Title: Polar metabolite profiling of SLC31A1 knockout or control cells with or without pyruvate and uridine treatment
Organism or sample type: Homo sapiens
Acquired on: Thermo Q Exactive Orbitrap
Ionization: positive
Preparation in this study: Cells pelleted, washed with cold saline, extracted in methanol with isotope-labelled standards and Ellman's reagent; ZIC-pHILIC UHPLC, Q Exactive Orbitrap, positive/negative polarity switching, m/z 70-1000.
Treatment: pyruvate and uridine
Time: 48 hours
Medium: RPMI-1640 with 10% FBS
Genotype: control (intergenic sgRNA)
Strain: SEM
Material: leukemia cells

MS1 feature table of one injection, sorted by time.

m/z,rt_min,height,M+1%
425.092,10.12,7.0e4,-
235.092,10.12,6.2e4,-
216.050,10.12,5.9e4,-
250.111,10.12,5.8e4,-
188.055,10.12,5.7e4,-
171.040,10.12,5.4e4,-
359.069,10.12,4.9e4,-
433.107,10.12,4.8e4,-
290.087,10.12,4.5e4,-
183.077,10.12,4.0e4,-
444.133,10.14,2.4e5,15
363.052,10.14,1.8e5,-
595.112,10.14,6.5e4,-
170.117,10.14,4.9e4,-
252.993,10.14,4.5e4,-
344.057,10.14,4.0e4,-
143.081,10.14,3.5e4,-
137.035,10.14,3.5e4,-
358.097,10.17,1.9e5,-
246.061,10.17,1.5e5,-
270.058,10.17,1.2e5,-
262.103,10.17,7.8e4,-
349.134,10.17,6.1e4,-
181.097,10.17,5.6e4,-
314.134,10.17,5.4e4,-
461.014,10.17,5.0e4,-
365.117,10.17,4.5e4,-
452.320,10.17,3.9e4,-
209.003,10.19,8.7e4,-
381.041,10.19,7.4e4,-
390.063,10.19,7.3e4,-
349.053,10.19,6.2e4,-
172.060,10.19,5.4e4,-
248.124,10.22,1.7e5,-
401.069,10.22,1.4e5,-
204.050,10.22,1.4e5,-
353.107,10.22,1.1e5,-
449.089,10.22,1.0e5,-
236.076,10.22,9.9e4,-
335.096,10.22,9.0e4,-
529.082,10.22,6.7e4,-
250.056,10.22,5.6e4,-
315.070,10.22,5.3e4,-
309.092,10.22,3.8e4,-
404.059,10.22,3.8e4,-
211.024,10.22,3.3e4,-
332.060,10.24,1.2e5,-
207.061,10.24,5.8e4,-
154.097,10.24,5.6e4,-
201.051,10.24,4.7e4,-
221.077,10.27,1.5e5,-
388.143,10.27,6.2e4,-
314.107,10.30,2.3e5,-
574.159,10.30,7.5e4,-
284.097,10.30,5.3e4,-
488.002,10.30,4.5e4,-
391.086,10.32,3.5e5,19
232.140,10.32,4.2e4,-
172.024,10.35,1.1e5,-
346.039,10.35,1.1e5,-
868.130,10.35,4.6e4,-
177.160,10.35,3.4e4,-
266.087,10.37,3.9e5,-
112.050,10.37,8.1e4,-
482.113,10.37,6.7e4,-
128.071,10.37,3.1e4,-
335.073,10.40,2.8e5,-
263.124,10.40,2.7e5,-
447.073,10.40,8.6e4,-
405.112,10.40,8.1e4,-
248.087,10.40,6.5e4,-
132.102,10.40,4.2e4,-
394.095,10.40,3.8e4,-
348.071,10.42,1.5e5,-
390.102,10.42,1.2e5,-
322.112,10.42,3.3e4,-
98.096,10.42,3.1e4,-
455.121,10.42,3.0e4,-
369.052,10.45,3.7e5,11
442.118,10.45,1.6e5,-
319.076,10.45,1.5e5,-
440.102,10.45,8.1e4,-
385.026,10.45,5.8e4,-
618.146,10.45,5.3e4,-
304.102,10.45,5.2e4,-
485.053,10.45,4.3e4,-
175.090,10.45,3.5e4,-
330.064,10.45,3.3e4,-
489.084,10.47,1.1e5,-
385.086,10.47,8.2e4,-
387.102,10.47,5.1e4,-
223.075,10.50,3.4e5,-
273.072,10.50,3.0e5,-
408.112,10.50,1.8e5,-
345.041,10.50,1.8e5,-
484.129,10.50,1.2e5,-
317.047,10.50,1.1e5,-
363.031,10.50,7.7e4,-
430.106,10.50,7.4e4,-
540.156,10.50,6.5e4,-
423.123,10.50,6.2e4,-
312.071,10.50,3.9e4,-
347.058,10.52,4.0e5,-
370.133,10.52,1.8e5,-
184.049,10.52,1.6e5,-
431.078,10.52,1.4e5,-
389.069,10.52,1.0e5,-
245.076,10.52,6.7e4,-
354.101,10.52,5.9e4,-
453.086,10.52,5.5e4,-
474.098,10.52,4.9e4,-
232.042,10.52,4.4e4,-
299.037,10.52,4.4e4,-
403.097,10.52,4.2e4,-
320.097,10.52,4.0e4,-
367.096,10.55,2.9e5,17
227.055,10.55,2.4e5,-
424.107,10.55,1.3e5,-
285.071,10.55,1.0e5,-
415.084,10.55,1.0e5,-
476.114,10.55,9.9e4,-
417.113,10.55,6.0e4,-
421.095,10.55,5.1e4,-
556.147,10.55,4.5e4,-
598.141,10.55,4.5e4,-
429.060,10.55,4.4e4,-
404.059,10.55,4.4e4,-
301.065,10.55,3.8e4,-
420.112,10.55,3.7e4,-
460.129,10.55,3.7e4,-
304.066,10.57,3.7e5,13
318.092,10.57,3.3e5,-
261.071,10.57,3.2e5,-
305.049,10.57,2.1e5,-
448.119,10.57,2.1e5,-
289.054,10.57,1.9e5,-
274.056,10.57,1.6e5,-
301.053,10.57,1.2e5,-
388.029,10.57,8.0e4,-
318.081,10.57,7.4e4,-
360.054,10.57,7.3e4,-
225.039,10.57,7.2e4,-
361.075,10.57,7.2e4,-
449.103,10.57,6.8e4,-
377.070,10.57,6.5e4,-
294.118,10.57,4.7e4,-
503.102,10.57,4.5e4,-
417.064,10.57,4.5e4,-
276.071,10.60,3.1e5,-
339.102,10.60,2.8e5,-
426.123,10.60,2.3e5,18
264.071,10.60,2.0e5,-
261.060,10.60,1.9e5,-
263.076,10.60,1.6e5,-
259.045,10.60,1.6e5,-
252.993,10.60,1.5e5,-
306.081,10.60,1.1e5,-
378.101,10.60,8.5e4,-
228.050,10.60,7.3e4,-
287.039,10.60,7.1e4,-
209.077,10.60,6.9e4,-
362.069,10.60,5.7e4,-
139.050,10.60,5.6e4,-
384.112,10.60,4.9e4,-
295.084,10.60,4.7e4,-
243.060,10.60,4.4e4,-
323.079,10.60,4.4e4,-
247.045,10.60,4.0e4,-
209.044,10.60,3.8e4,-
323.060,10.60,3.7e4,-
143.082,10.60,3.6e4,-
433.094,10.62,1.9e5,-
319.063,10.62,1.8e5,-
282.081,10.62,1.3e5,-
271.044,10.62,1.1e5,-
368.080,10.62,1.0e5,-
200.055,10.62,9.4e4,-
458.022,10.62,8.1e4,-
185.044,10.62,6.4e4,-
200.040,10.62,6.3e4,-
421.108,10.62,6.0e4,-
241.034,10.62,5.1e4,-
170.045,10.62,5.0e4,-
211.024,10.62,4.7e4,-
310.112,10.62,4.5e4,-
402.112,10.62,4.4e4,-
466.130,10.62,4.2e4,-
229.045,10.62,3.9e4,-
505.118,10.62,3.7e4,-
275.040,10.65,3.7e5,10
219.050,10.65,2.9e5,-
350.070,10.65,2.5e5,-
338.071,10.65,2.5e5,-
349.086,10.65,1.6e5,-
447.017,10.65,1.6e5,-
334.076,10.65,1.4e5,-
167.034,10.65,1.4e5,-
213.039,10.65,1.2e5,-
265.055,10.65,1.2e5,-
373.074,10.65,1.2e5,-
441.065,10.65,1.2e5,-
476.033,10.65,9.1e4,-
403.084,10.65,8.7e4,-
389.081,10.65,8.4e4,-
383.117,10.65,8.3e4,-
345.080,10.65,7.6e4,-
205.082,10.65,7.6e4,-
523.129,10.65,7.4e4,-
300.092,10.65,7.3e4,-
286.055,10.65,6.9e4,-
168.011,10.65,6.0e4,-
173.044,10.65,5.6e4,-
486.125,10.65,5.3e4,-
405.099,10.65,5.1e4,-
465.145,10.65,4.9e4,-
171.029,10.65,4.2e4,-
163.133,10.65,3.8e4,-
240.050,10.65,3.8e4,-
411.112,10.68,3.0e5,-
387.063,10.68,2.0e5,-
258.061,10.68,1.8e5,-
312.092,10.68,1.6e5,-
331.076,10.68,1.4e5,-
277.055,10.68,1.4e5,-
201.039,10.68,1.3e5,-
365.105,10.68,1.2e5,-
245.065,10.68,9.7e4,-
246.985,10.68,9.4e4,-
303.070,10.68,6.2e4,-
137.023,10.68,5.7e4,-
388.086,10.68,5.5e4,-
438.135,10.68,5.4e4,-
215.066,10.68,5.2e4,-
327.070,10.68,5.1e4,-
259.056,10.68,4.5e4,-
286.076,10.68,4.5e4,-
258.080,10.68,4.5e4,-
216.050,10.68,4.0e4,-
335.058,10.70,3.7e5,13
141.018,10.70,2.5e5,-
128.034,10.70,2.3e5,-
313.066,10.70,1.6e5,-
428.073,10.70,1.2e5,-
310.076,10.70,8.8e4,-
348.091,10.70,8.6e4,-
436.107,10.70,7.9e4,-
175.071,10.70,6.5e4,-
273.037,10.70,5.5e4,-
195.029,10.70,5.4e4,-
351.031,10.70,4.8e4,-
330.102,10.73,3.8e5,-
589.042,10.73,3.1e5,-
295.065,10.73,2.6e5,-
279.070,10.73,1.5e5,-
357.080,10.73,9.6e4,-
317.060,10.73,8.1e4,-
387.033,10.73,4.8e4,-
398.071,10.73,4.0e4,-
208.154,10.73,3.7e4,-
567.059,10.75,1.5e5,-
213.098,10.75,1.2e5,-
365.105,10.75,1.1e5,-
231.050,10.75,1.1e5,-
251.095,10.75,1.1e5,-
464.100,10.75,5.6e4,-
746.095,10.75,5.2e4,-
480.133,10.75,4.9e4,-
180.050,10.75,4.8e4,-
360.092,10.75,4.3e4,-
444.378,10.75,3.5e4,-
363.091,10.78,2.3e5,-
381.081,10.78,1.9e5,-
155.034,10.78,9.8e4,-
737.990,10.78,8.4e4,-
227.066,10.78,5.9e4,-
358.133,10.78,5.4e4,-
95.060,10.78,3.3e4,-
115.050,10.78,3.3e4,-
529.970,10.80,1.8e5,25
367.086,10.80,1.7e5,-
570.996,10.80,1.5e5,26
993.041,10.80,6.4e4,-
988.086,10.80,5.3e4,-
589.009,10.80,4.1e4,-
458.130,10.80,3.9e4,-
809.006,10.83,3.4e5,21
97.027,10.83,2.1e5,-
468.004,10.83,2.0e5,30
826.034,10.83,1.5e5,-
391.043,10.83,7.8e4,-
464.974,10.83,7.1e4,-
113.035,10.83,6.2e4,-
394.095,10.83,5.1e4,-
178.950,10.83,4.1e4,-
830.989,10.85,1.5e5,-
463.107,10.85,1.2e5,-
634.996,10.85,1.0e5,-
480.097,10.85,9.8e4,-
442.964,10.85,9.3e4,-
381.102,10.85,8.1e4,-
448.972,10.85,7.9e4,-
769.077,10.85,6.7e4,-
274.971,10.85,6.7e4,-
292.982,10.85,6.4e4,-
404.980,10.85,5.0e4,-
399.103,10.85,4.7e4,-
316.065,10.85,4.7e4,-
343.064,10.85,4.6e4,-
321.081,10.85,4.3e4,-
184.067,10.85,4.0e4,-
482.002,10.85,3.8e4,-
335.071,10.88,1.7e5,-
280.066,10.88,1.6e5,-
338.003,10.88,6.7e4,-
307.032,10.88,5.8e4,-
450.066,10.88,5.1e4,-
277.066,10.88,4.5e4,-
297.059,10.88,3.6e4,-
135.055,10.88,3.5e4,-
132.102,10.88,3.3e4,-
277.102,10.90,3.5e5,-
258.110,10.90,3.0e5,-
463.071,10.90,2.2e5,19
216.087,10.90,1.9e5,-
203.103,10.90,1.8e5,-
164.055,10.90,1.4e5,-
155.082,10.90,9.4e4,-
407.128,10.90,8.7e4,-
768.060,10.90,7.0e4,-
168.066,10.90,3.8e4,-
143.082,10.90,3.7e4,-
136.022,10.90,3.7e4,-
152.057,10.93,2.2e5,-
359.069,10.93,1.3e5,-
177.051,10.93,7.7e4,-
134.045,10.93,6.9e4,-
420.084,10.93,5.6e4,-
382.107,10.93,3.9e4,-
116.107,10.93,3.5e4,-
464.137,10.93,3.3e4,-
439.118,10.93,3.1e4,-
247.056,10.95,1.8e5,-
308.097,10.95,1.5e5,-
386.046,10.95,7.5e4,-
292.066,10.95,6.9e4,-
363.066,10.95,6.6e4,-
485.053,10.95,6.0e4,-
207.061,10.95,5.3e4,-
175.181,10.95,4.0e4,-
205.155,10.95,3.2e4,-
333.043,10.98,1.3e5,-
370.096,10.98,1.1e5,-
334.087,10.98,6.4e4,-
303.046,10.98,6.2e4,-
319.112,10.98,5.9e4,-
374.091,10.98,5.2e4,-
362.082,10.98,4.2e4,-
361.037,10.98,4.2e4,-
524.124,11.00,1.9e5,23
475.068,11.00,1.8e5,-
538.141,11.00,4.7e4,-
491.044,11.00,3.9e4,-
137.023,11.00,3.7e4,-
241.034,11.00,3.3e4,-
229.045,11.03,1.5e5,-
375.113,11.03,1.1e5,-
435.075,11.03,1.0e5,-
567.112,11.03,3.6e4,-
388.144,11.06,2.0e5,-
452.102,11.06,9.3e4,-
160.076,11.06,8.0e4,-
498.145,11.06,7.1e4,-
379.086,11.06,6.9e4,-
330.081,11.06,6.1e4,-
744.079,11.06,5.2e4,-
386.092,11.06,4.0e4,-
268.967,11.06,3.1e4,-
327.079,11.08,3.0e5,-
243.050,11.08,2.3e5,-
381.042,11.08,1.8e5,-
350.154,11.08,1.4e5,-
412.107,11.08,8.0e4,-
503.101,11.08,5.9e4,-
343.052,11.08,5.1e4,-
425.083,11.08,4.6e4,-
462.145,11.08,4.5e4,-
463.088,11.08,4.3e4,-
195.029,11.08,4.2e4,-
495.110,11.08,3.9e4,-
363.150,11.08,3.7e4,-
404.080,11.08,3.2e4,-
247.092,11.11,4.0e5,-
258.110,11.11,3.2e5,-
505.069,11.11,2.0e5,-
181.008,11.11,1.3e5,-
112.049,11.11,8.1e4,-
287.087,11.11,5.8e4,-
206.113,11.11,5.8e4,-
233.077,11.11,5.2e4,-
183.076,11.11,5.2e4,-
